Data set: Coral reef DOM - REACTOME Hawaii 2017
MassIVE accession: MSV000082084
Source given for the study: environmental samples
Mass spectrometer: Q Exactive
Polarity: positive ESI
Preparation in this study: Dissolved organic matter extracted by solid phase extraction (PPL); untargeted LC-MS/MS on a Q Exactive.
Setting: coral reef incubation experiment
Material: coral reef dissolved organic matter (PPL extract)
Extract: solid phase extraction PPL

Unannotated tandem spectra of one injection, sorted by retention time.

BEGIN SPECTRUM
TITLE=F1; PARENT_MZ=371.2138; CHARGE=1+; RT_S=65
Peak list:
91.0574/49;
104.9827/82;
119.0493/52;
131.0494/59;
163.0559/174;
206.0983/111;
224.1092/60;
281.0971/464;
326.1558/999
END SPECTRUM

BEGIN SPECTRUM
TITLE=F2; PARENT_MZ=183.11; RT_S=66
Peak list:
92.0574/35;
119.0491/122;
120.0524/389;
137.0597/41;
138.0630/131;
165.1104/999
END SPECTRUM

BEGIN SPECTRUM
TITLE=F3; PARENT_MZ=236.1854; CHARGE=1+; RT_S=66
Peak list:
84.0808/53;
102.0913/447;
120.1017/33;
160.1332/16;
218.1751/39;
236.1854/999
END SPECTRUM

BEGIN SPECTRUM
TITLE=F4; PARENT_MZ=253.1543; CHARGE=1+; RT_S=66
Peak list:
105.0699/40;
133.0647/89;
147.0441/301;
151.0754/215;
163.0755/53;
190.0863/138;
192.1020/113;
208.1000/109;
208.1333/999;
221.1651/32;
235.1441/763;
253.1565/98
END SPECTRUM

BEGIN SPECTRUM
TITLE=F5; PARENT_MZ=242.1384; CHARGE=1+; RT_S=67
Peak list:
93.0700/38;
121.0648/396;
149.0598/849;
167.0704/535;
179.0705/380;
192.1019/302;
197.0806/54;
210.1131/92;
224.1283/999;
242.1385/404
END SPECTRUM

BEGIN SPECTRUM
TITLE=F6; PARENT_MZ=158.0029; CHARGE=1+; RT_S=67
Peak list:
78.9972/102;
97.0076/414;
106.9919/490;
125.0025/999
END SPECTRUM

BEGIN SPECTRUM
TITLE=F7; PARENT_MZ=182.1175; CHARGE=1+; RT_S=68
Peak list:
91.0541/55;
119.0490/579;
137.0596/117;
164.1068/999;
182.1174/33
END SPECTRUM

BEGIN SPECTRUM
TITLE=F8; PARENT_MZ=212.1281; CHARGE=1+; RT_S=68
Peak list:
121.0648/149;
149.0598/514;
151.0755/37;
167.0705/119;
194.1177/999;
212.1285/52
END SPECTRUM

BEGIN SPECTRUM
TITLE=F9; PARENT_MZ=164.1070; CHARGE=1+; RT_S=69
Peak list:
91.0542/195;
119.0491/999;
121.0647/35;
137.0597/163;
164.1070/426
END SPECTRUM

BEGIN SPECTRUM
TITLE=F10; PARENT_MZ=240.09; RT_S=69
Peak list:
121.0650/83;
122.0676/43;
149.0598/164;
150.0634/146;
167.0695/42;
194.1178/213;
195.0289/507;
195.1212/999;
208.0960/71;
222.0764/839;
222.1102/155;
240.0868/236
END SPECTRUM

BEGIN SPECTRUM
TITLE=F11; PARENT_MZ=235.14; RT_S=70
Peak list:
82.1156/67;
92.0187/66;
113.9638/95;
131.9740/89;
147.0441/999;
179.1069/183;
187.0069/72;
190.0858/179;
192.8005/80;
193.0977/74;
208.0968/85;
217.0975/85
END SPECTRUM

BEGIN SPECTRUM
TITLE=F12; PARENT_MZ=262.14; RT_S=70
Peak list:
126.0917/12;
129.1420/13;
134.1075/13;
173.0453/18;
190.7936/14;
198.9568/134;
216.9683/314;
244.1342/30;
262.1437/999
END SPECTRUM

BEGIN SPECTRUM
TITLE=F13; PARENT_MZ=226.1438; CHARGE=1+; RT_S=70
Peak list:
105.0699/108;
133.0648/197;
151.0754/490;
163.0754/165;
181.0858/52;
208.1333/999;
226.1437/48
END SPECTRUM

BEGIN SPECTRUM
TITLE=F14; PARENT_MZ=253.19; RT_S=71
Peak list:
133.0647/61;
147.0440/380;
151.0754/120;
163.0753/32;
190.0863/164;
192.1018/126;
208.0976/133;
208.1332/519;
235.1440/999
END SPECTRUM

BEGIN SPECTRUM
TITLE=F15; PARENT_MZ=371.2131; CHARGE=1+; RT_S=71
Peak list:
91.0577/50;
104.9826/57;
131.0493/98;
163.0562/248;
206.0985/78;
224.1094/52;
281.0978/431;
285.0086/62;
326.1555/999
END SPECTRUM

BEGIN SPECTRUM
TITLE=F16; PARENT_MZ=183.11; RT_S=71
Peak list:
92.0574/34;
119.0491/120;
120.0524/385;
137.0597/41;
138.0630/130;
165.1104/999
END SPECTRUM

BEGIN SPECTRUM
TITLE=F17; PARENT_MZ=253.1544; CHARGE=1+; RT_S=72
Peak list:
105.0697/31;
133.0647/68;
147.0441/390;
151.0754/168;
162.0915/35;
163.0752/41;
180.1020/43;
190.0864/152;
192.1019/119;
208.0981/153;
208.1332/702;
221.1651/36;
235.1441/999;
253.1568/122
END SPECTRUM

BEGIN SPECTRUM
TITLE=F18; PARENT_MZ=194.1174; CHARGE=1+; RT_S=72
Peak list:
91.0542/22;
105.0700/29;
107.0493/40;
121.0648/470;
133.0648/30;
135.0440/205;
149.0599/624;
151.0754/100;
163.0391/109;
167.0705/113;
170.9734/22;
171.0265/19;
176.1066/21;
194.1177/999
END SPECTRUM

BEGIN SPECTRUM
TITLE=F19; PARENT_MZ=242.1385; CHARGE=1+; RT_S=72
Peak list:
93.0697/36;
121.0648/440;
149.0598/786;
167.0704/539;
179.0703/383;
192.1020/331;
197.0796/52;
210.1124/111;
224.1283/999;
242.1382/436
END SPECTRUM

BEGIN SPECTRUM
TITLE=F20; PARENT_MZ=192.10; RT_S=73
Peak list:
91.0543/24;
119.0492/591;
119.9934/96;
123.9641/47;
133.0647/21;
147.0440/225;
149.0596/120;
160.0874/107;
165.0547/477;
192.1015/999
END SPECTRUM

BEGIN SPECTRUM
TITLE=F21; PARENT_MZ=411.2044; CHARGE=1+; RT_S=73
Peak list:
267.1013/530;
312.1588/999;
330.1696/900;
375.2273/73;
394.1231/38
END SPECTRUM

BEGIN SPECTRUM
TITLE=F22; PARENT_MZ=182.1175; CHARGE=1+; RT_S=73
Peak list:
91.0541/52;
119.0490/494;
137.0596/140;
164.1069/999;
182.1174/35
END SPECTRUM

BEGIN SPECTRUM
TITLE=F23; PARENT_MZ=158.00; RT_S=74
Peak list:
78.9972/96;
97.0076/417;
106.9919/512;
125.0025/999
END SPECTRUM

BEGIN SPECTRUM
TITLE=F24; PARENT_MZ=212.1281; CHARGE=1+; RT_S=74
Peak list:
121.0648/154;
149.0598/508;
151.0753/35;
167.0704/125;
194.1176/999;
212.1283/53
END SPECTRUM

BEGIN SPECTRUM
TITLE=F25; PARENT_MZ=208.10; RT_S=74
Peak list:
79.0543/31;
91.0542/37;
105.0699/155;
133.0648/141;
151.0754/495;
163.0390/999;
163.0752/59;
208.0972/366
END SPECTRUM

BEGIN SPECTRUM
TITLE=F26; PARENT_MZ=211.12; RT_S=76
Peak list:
119.0493/32;
120.0523/72;
147.0443/35;
148.0474/121;
152.0706/199;
165.0548/185;
166.0582/727;
193.1055/999;
211.1163/114
END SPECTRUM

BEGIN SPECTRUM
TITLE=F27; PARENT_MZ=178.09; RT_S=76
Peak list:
88.0214/48;
105.0334/53;
119.0494/56;
133.0282/121;
151.0390/999;
178.0861/241
END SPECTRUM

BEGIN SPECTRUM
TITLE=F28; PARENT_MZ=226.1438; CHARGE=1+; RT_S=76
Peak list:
105.0699/103;
133.0647/195;
151.0754/480;
163.0754/168;
181.0858/56;
208.1332/999;
226.1437/46
END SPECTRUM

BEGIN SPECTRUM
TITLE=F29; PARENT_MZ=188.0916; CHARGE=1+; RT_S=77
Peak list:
82.0289/45;
84.0445/103;
86.0602/179;
96.0444/148;
98.0603/32;
114.0550/394;
126.0550/86;
128.0706/999;
129.0547/44;
142.0499/30;
146.0812/877;
156.0656/406;
188.0918/137
END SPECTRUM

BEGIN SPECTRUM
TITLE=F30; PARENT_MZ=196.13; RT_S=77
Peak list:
133.0283/102;
133.0647/40;
151.0390/665;
151.0752/113;
178.0863/999
END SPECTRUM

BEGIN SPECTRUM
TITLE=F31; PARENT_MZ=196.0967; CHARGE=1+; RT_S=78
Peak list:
133.0283/110;
151.0389/650;
151.0749/60;
178.0862/999;
196.0967/180
END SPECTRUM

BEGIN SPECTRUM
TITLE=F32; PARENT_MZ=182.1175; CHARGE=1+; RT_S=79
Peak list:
91.0542/52;
119.0492/447;
137.0597/168;
151.0390/82;
164.1071/999;
182.1177/37
END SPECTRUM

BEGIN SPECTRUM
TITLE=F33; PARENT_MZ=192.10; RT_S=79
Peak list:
91.0542/29;
119.0492/712;
119.9939/56;
123.9643/56;
147.0440/210;
147.9572/48;
149.0597/146;
165.0548/570;
165.9678/29;
192.1018/999
END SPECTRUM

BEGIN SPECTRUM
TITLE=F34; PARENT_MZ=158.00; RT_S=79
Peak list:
78.9972/102;
97.0076/420;
106.9920/490;
125.0026/999
END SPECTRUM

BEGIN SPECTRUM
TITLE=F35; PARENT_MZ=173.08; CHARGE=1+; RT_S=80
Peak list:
83.0492/34;
90.9033/153;
98.9842/64;
99.0443/31;
113.0600/39;
114.0914/50;
122.0194/319;
128.9508/44;
131.9299/155;
132.0037/125;
141.0523/999;
149.9406/368;
149.9620/33;
149.9789/43;
150.0143/440;
155.0272/220;
173.0793/442
END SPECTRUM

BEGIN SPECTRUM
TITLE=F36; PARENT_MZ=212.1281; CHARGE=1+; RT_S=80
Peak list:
121.0648/157;
149.0598/482;
151.0754/42;
167.0705/155;
180.1019/52;
194.1177/999;
212.1286/58
END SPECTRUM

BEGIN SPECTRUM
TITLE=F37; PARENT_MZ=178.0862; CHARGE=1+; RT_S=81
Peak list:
105.0335/45;
133.0284/117;
151.0391/999;
178.0863/160
END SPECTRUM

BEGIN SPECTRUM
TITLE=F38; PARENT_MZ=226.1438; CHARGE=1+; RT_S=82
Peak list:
105.0698/101;
133.0647/186;
151.0754/466;
163.0753/167;
181.0858/63;
208.1332/999;
226.1437/47
END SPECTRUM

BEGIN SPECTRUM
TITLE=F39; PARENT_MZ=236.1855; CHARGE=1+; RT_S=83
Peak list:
84.0808/48;
84.9597/14;
102.0914/454;
120.1015/29;
218.1179/16;
218.1755/43;
236.1856/999
END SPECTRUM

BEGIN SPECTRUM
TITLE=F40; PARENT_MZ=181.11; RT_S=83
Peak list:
103.0542/33;
135.0441/288;
136.0475/999;
181.1061/283
END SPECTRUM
